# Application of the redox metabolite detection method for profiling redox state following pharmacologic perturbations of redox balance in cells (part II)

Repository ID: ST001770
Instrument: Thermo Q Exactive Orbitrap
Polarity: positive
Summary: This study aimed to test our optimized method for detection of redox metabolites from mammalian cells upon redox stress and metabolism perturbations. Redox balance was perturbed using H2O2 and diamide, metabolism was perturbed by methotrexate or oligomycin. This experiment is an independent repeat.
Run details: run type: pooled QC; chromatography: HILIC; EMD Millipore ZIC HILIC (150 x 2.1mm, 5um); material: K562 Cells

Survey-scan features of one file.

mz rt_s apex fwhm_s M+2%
74.096 8 8.7e7 4 -
74.096 13 8.1e7 24 -
139.123 32 1.4e6 25 -
74.096 35 6.2e7 6 -
128.953 35 1.2e6 9 -
74.096 40 6.0e7 6 -
74.096 46 6.1e7 6 -
74.096 53 5.6e7 14 -
184.889 63 2.3e5 45 -
74.096 65 5.7e7 13 -
139.123 65 1.1e6 165 -
128.953 65 7.0e5 13 -
128.953 72 8.6e5 7 -
74.096 76 5.0e7 9 -
74.096 83 4.9e7 13 -
128.953 89 9.8e5 22 -
74.094 89 2.9e5 11 -
74.096 98 4.0e7 9 -
930.423 98 7.0e5 6 -
577.518 98 5.5e5 11 -
603.533 98 4.4e5 9 -
838.556 98 3.6e5 9 -
762.526 98 3.2e5 6 -
339.288 98 3.2e5 9 -
837.546 98 2.0e5 9 -
625.517 98 2.0e5 9 -
808.582 100 9.0e6 13 -
782.566 100 7.1e6 13 -
806.567 100 5.7e6 13 -
834.598 100 4.5e6 13 -
810.597 100 3.9e6 13 -
832.582 100 3.3e6 11 -
814.629 100 3.0e6 15 15
780.551 100 2.5e6 13 -
812.612 100 2.2e6 13 -
744.551 100 2.1e6 13 -
836.613 100 2.1e6 11 15
792.587 100 1.9e6 11 -
436.341 100 1.7e6 11 -
718.536 100 1.7e6 15 -
391.283 100 1.7e6 11 -
794.602 100 1.4e6 11 24
768.586 100 1.4e6 13 -
724.525 100 1.4e6 13 19
750.538 100 1.3e6 11 -
766.534 100 1.2e6 13 -
792.550 100 1.1e6 11 -
464.372 100 1.0e6 11 -
748.523 100 9.6e5 11 -
768.549 100 7.7e5 13 -
764.519 100 6.9e5 11 -
716.520 100 6.5e5 13 -
610.182 100 6.2e5 9 33
536.164 100 6.2e5 11 25
538.518 100 5.6e5 9 -
740.520 100 5.3e5 11 -
818.603 100 5.1e5 13 -
790.567 100 5.0e5 11 -
752.553 100 4.6e5 13 -
722.508 100 4.4e5 11 -
684.201 100 4.3e5 11 -
74.098 100 4.3e5 35 -
778.535 100 3.7e5 9 -
856.581 100 3.6e5 11 -
830.566 100 3.5e5 11 -
790.534 100 3.5e5 11 -
84.396 100 3.5e5 11 -
794.564 100 3.3e5 13 -
860.611 100 3.2e5 11 -
700.569 100 2.9e5 11 -
536.503 100 2.8e5 11 -
854.566 100 2.8e5 11 -
758.220 100 2.6e5 11 -
89.842 100 2.5e5 9 -
738.504 100 2.5e5 11 -
728.555 100 2.3e5 11 -
520.507 100 2.3e5 11 -
796.579 100 2.2e5 13 -
730.570 100 2.2e5 11 -
882.599 100 2.0e5 9 -
87.175 100 2.0e5 11 -
86.951 100 1.9e5 11 -
760.582 102 1.0e8 15 11
786.598 102 4.3e7 15 25
732.552 102 3.7e7 15 20
758.567 102 2.2e7 13 -
706.536 102 9.5e6 13 11
784.582 102 6.6e6 13 -
746.603 102 6.6e6 15 11
84.509 102 3.7e6 13 -
744.588 102 3.7e6 15 -
746.567 102 3.3e6 15 14
718.572 102 3.0e6 13 -
704.521 102 3.0e6 11 -
730.536 102 2.8e6 13 -
84.507 102 2.8e6 15 -
772.581 102 1.7e6 13 -
678.504 102 1.7e6 13 9
772.618 102 1.3e6 17 -
774.596 102 1.3e6 15 -
716.556 102 1.3e6 11 -
720.586 102 1.3e6 15 -
756.551 102 1.3e6 13 -
766.570 102 1.1e6 13 -
338.341 102 1.1e6 43 -
692.556 102 1.0e6 13 -
770.601 102 1.0e6 15 -
690.540 102 8.6e5 13 -
184.073 102 8.4e5 15 -
84.285 102 7.0e5 11 -
742.572 102 6.8e5 11 -
754.534 102 6.8e5 15 -
720.550 102 6.5e5 15 -
87.511 102 6.0e5 13 -
81.506 102 5.4e5 11 -
84.283 102 5.2e5 13 -
776.580 102 5.2e5 11 30
800.612 102 4.5e5 13 -
820.617 102 4.5e5 13 -
87.509 102 4.4e5 13 -
804.551 102 4.1e5 13 -
81.504 102 3.6e5 13 -
862.629 102 3.6e5 13 -
690.505 102 3.5e5 13 -
764.556 102 3.3e5 9 -
84.732 102 3.0e5 13 -
785.648 102 2.9e5 19 -
78.503 102 2.9e5 13 -
700.526 102 2.9e5 9 -
798.596 102 2.7e5 9 -
842.658 102 2.5e5 13 -
84.730 102 2.4e5 13 -
87.623 102 2.3e5 13 -
728.518 102 2.2e5 11 -
78.502 102 2.2e5 13 -
664.525 102 2.0e5 9 -
703.572 104 8.0e6 15 10
393.285 104 7.9e6 13 3
421.316 104 2.9e6 13 -
376.258 104 2.7e6 13 -
701.556 104 1.8e6 15 -
84.618 104 9.4e5 9 -
81.393 104 8.2e5 11 -
87.398 104 8.0e5 13 -
811.663 104 5.9e5 15 -
675.541 104 4.8e5 13 -
731.604 104 3.8e5 17 -
689.557 104 3.4e5 13 -
78.174 104 2.5e5 13 -
729.589 104 2.3e5 13 -
791.574 104 2.3e5 6 -
449.347 106 9.6e6 13 4
460.268 106 1.7e6 13 -
415.210 106 1.4e6 13 -
432.237 106 1.1e6 13 -
813.681 106 6.5e5 17 -
474.008 106 3.0e5 9 -
339.344 106 2.4e5 43 -
840.642 106 2.1e5 17 -
74.096 109 3.9e7 17 -
442.036 109 2.7e6 11 -
102.128 109 2.3e6 17 -
488.300 109 2.3e6 13 5
470.067 109 1.1e6 11 -
428.020 109 8.2e5 9 -
456.052 109 3.0e5 9 -
502.040 109 2.7e5 11 -
304.174 109 2.4e5 13 -
119.085 109 1.9e5 54 -
524.370 111 6.1e5 15 -
522.355 111 4.0e5 15 -
496.339 115 8.9e5 17 -
380.163 119 1.1e8 11 4
335.105 119 4.3e7 11 4
160.042 119 2.7e7 9 4
176.070 119 1.0e7 11 -
357.087 119 4.2e6 11 -
102.128 119 1.9e6 46 -
114.037 119 1.4e6 11 -
352.132 119 8.7e5 11 -
373.061 119 8.1e5 11 -
691.184 119 5.8e5 6 -
307.110 119 4.2e5 11 -
91.054 119 3.8e5 9 -
189.069 119 2.3e5 9 -
408.194 122 1.0e7 11 4
379.069 122 3.9e5 11 -
438.169 122 2.5e5 9 -
74.096 124 3.2e7 9 -
309.126 124 2.5e6 11 -
130.159 124 1.9e6 46 -
343.294 124 4.4e5 15 -
138.102 126 4.6e5 318 -
74.099 126 3.0e5 7 -
244.190 126 2.8e5 17 -
388.253 126 2.2e5 11 -
74.096 128 3.4e7 13 -
344.227 128 2.7e5 11 -
124.087 132 6.3e6 39 -
300.201 132 3.1e5 11 -
283.174 132 2.0e5 9 -
74.096 135 3.2e7 9 -
239.148 135 1.1e6 9 -
573.237 135 9.3e5 9 -
528.179 135 6.9e5 9 -
284.206 135 3.2e5 7 -
256.175 135 2.7e5 9 -
192.159 135 2.3e5 7 -
195.122 139 1.4e6 17 -
250.050 141 2.4e5 81 -
240.180 141 2.3e5 15 -
74.096 150 2.5e7 9 -
74.096 154 2.6e7 13 -
194.081 159 3.4e5 20 -
151.096 161 9.1e5 13 -
168.123 161 2.6e5 11 -
72.044 163 3.3e5 9 -
74.096 165 2.5e7 15 -
298.096 165 4.4e6 15 5
102.128 165 1.2e6 13 -
136.062 165 2.1e5 22 -
175.111 167 5.2e5 9 -
175.109 167 2.0e5 13 -
175.119 169 7.2e7 13 -
130.061 169 1.5e7 13 1
248.207 169 4.2e6 15 -
176.116 169 1.0e6 13 -
72.044 169 9.9e5 11 -
197.101 169 5.0e5 13 -
220.176 169 2.0e5 13 -
79.021 172 7.0e6 9 -
81.017 176 5.2e6 7 -
130.159 176 2.5e6 24 -
171.138 176 2.1e5 422 -
80.024 178 3.6e6 9 -
79.023 178 9.9e5 13 -
79.018 178 9.5e5 9 -
234.076 178 9.3e5 85 -
268.960 178 3.6e5 57 -
129.138 178 2.5e5 78 -
158.165 178 2.0e5 126 -
74.096 180 2.7e7 15 -
157.035 180 4.0e6 11 8
80.020 180 1.2e6 13 -
79.024 180 1.1e6 9 -
144.982 180 8.3e5 20 -
128.953 180 8.0e5 81 -
79.002 180 4.1e5 9 -
146.980 180 3.8e5 22 -
79.025 180 2.8e5 15 -
79.025 180 2.0e5 13 -
79.021 182 1.5e8 11 -
123.055 182 5.3e6 11 -
178.122 182 4.6e5 67 -
74.096 185 2.2e7 11 -
246.169 185 5.9e6 15 1
167.092 185 3.7e5 13 -
308.952 185 2.1e5 59 -
79.021 187 3.3e7 9 -
355.063 191 1.9e6 17 4
97.076 191 5.0e5 11 -
74.096 193 1.9e7 9 -
477.950 193 4.4e5 30 18
74.096 198 1.8e7 7 -
130.159 204 2.1e6 20 -
74.096 209 1.8e7 13 -
124.087 209 4.2e6 41 -
170.081 209 1.7e6 6 -
185.092 209 2.3e5 17 -
353.116 211 1.1e6 19 5
472.915 211 7.8e5 22 12
122.096 211 2.3e5 134 -
232.154 213 1.8e6 17 -
900.857 213 4.8e5 17 33
662.020 213 3.4e5 22 18
502.040 213 2.1e5 22 -
445.977 215 2.1e7 22 12
74.096 215 1.7e7 11 -
474.008 215 1.2e7 22 11
170.081 215 8.6e6 9 -
878.875 215 1.1e6 15 30
152.070 215 7.6e5 15 -
451.936 215 5.1e5 26 -
452.927 215 3.5e5 26 -
410.939 215 2.3e5 17 -
74.096 224 1.7e7 9 -
130.159 224 1.9e6 13 -
168.065 224 5.3e5 15 -
157.170 224 3.4e5 58 -
868.885 224 2.9e5 9 -
124.087 226 4.5e6 186 -
450.932 226 3.1e6 26 -
466.907 226 7.0e5 22 -
846.903 226 5.3e5 11 31
440.942 226 3.4e5 13 -
150.055 226 2.1e5 15 -
532.014 226 2.0e5 22 -
74.096 228 1.6e7 19 -
171.112 228 2.1e6 23 -
836.913 228 1.1e6 9 20
630.048 228 6.2e5 11 13
335.105 234 1.0e7 24 4
434.934 234 2.0e6 45 -
74.096 241 1.0e7 11 -
414.005 245 2.6e8 21 8
442.036 245 7.8e6 21 8
809.976 245 3.5e6 19 24
378.968 245 2.2e6 21 10
396.979 245 3.8e5 23 -
414.034 247 1.6e6 21 -
413.982 247 1.4e6 19 -
413.968 247 6.0e5 21 -
417.996 247 3.9e5 17 -
103.500 247 2.6e5 23 -
336.022 253 7.6e5 26 -
337.031 253 2.7e5 23 -
171.112 258 2.0e6 15 -
491.982 258 3.9e5 36 -
220.117 260 4.6e7 15 1
418.960 260 2.2e7 38 8
74.096 260 9.7e6 9 -
814.932 260 8.9e6 41 22
309.126 260 1.1e6 21 -
136.062 260 8.3e5 13 -
687.213 260 4.7e5 34 21
184.096 260 4.1e5 17 -
435.938 260 3.1e5 45 -
436.931 260 3.0e5 41 -
90.548 260 2.7e5 41 -
459.974 260 2.2e5 53 -
90.546 260 2.2e5 41 -
202.107 262 1.0e6 15 -
220.113 262 6.9e5 9 -
220.109 262 3.5e5 15 -
220.129 262 2.5e5 13 -
426.205 262 1.9e5 17 -
353.116 264 1.4e7 24 4
74.096 264 1.0e7 9 -
245.095 264 1.6e6 17 5
242.099 264 3.8e5 17 -
160.042 264 3.0e5 24 -
219.142 264 2.2e5 17 -
836.913 266 1.2e6 28 -
630.048 266 7.0e5 30 16
198.087 268 2.7e6 17 -
171.112 268 2.1e6 11 -
218.138 268 2.1e6 19 -
290.152 268 2.3e5 15 -
74.096 271 1.1e7 11 -
130.159 271 1.9e6 32 -
375.097 271 5.1e5 17 -
838.911 271 2.6e5 28 -
285.199 271 2.0e5 100 -
114.066 273 9.9e6 15 1
117.085 275 2.2e6 15 -
241.154 275 2.8e5 32 -
166.086 279 1.3e7 11 -
74.096 279 1.0e7 13 -
171.076 279 4.0e5 15 -
120.081 281 7.6e6 15 -
440.942 281 6.1e5 56 -
172.106 281 3.1e5 15 -
74.096 284 1.1e7 9 -
176.113 284 8.6e5 17 -
129.104 284 3.5e5 17 -
146.081 284 2.2e5 15 -
158.117 284 2.2e5 17 -
171.112 288 2.0e6 6 -
190.107 290 4.6e5 112 -
804.942 297 3.0e5 20 -
428.275 297 2.3e5 141 -
284.196 299 1.3e6 100 -
144.982 299 3.8e5 244 -
408.970 301 6.0e5 22 -
141.066 301 3.5e5 15 -
130.159 303 2.0e6 44 -
339.263 303 9.4e5 264 -
430.952 303 2.1e5 20 -
74.096 305 8.8e6 9 -
431.383 310 2.5e5 187 -
74.096 312 9.0e6 11 -
146.165 312 2.2e6 20 -
132.102 314 3.1e6 7 -
74.096 321 8.4e6 9 -
86.096 321 3.0e6 15 -
133.105 321 6.5e5 15 -
139.119 321 3.2e5 15 -
216.058 321 2.5e5 22 -
250.050 323 6.2e5 20 10
176.066 323 4.6e5 15 -
74.096 331 8.1e6 33 -
130.159 331 1.9e6 9 -
128.953 334 7.6e5 24 -
204.123 336 1.0e7 15 1
162.076 338 4.1e5 18 -
335.105 347 7.1e5 22 -
176.066 347 3.4e5 11 -
132.102 349 9.6e6 15 -
86.096 349 3.3e6 15 -
130.159 349 2.1e6 46 -
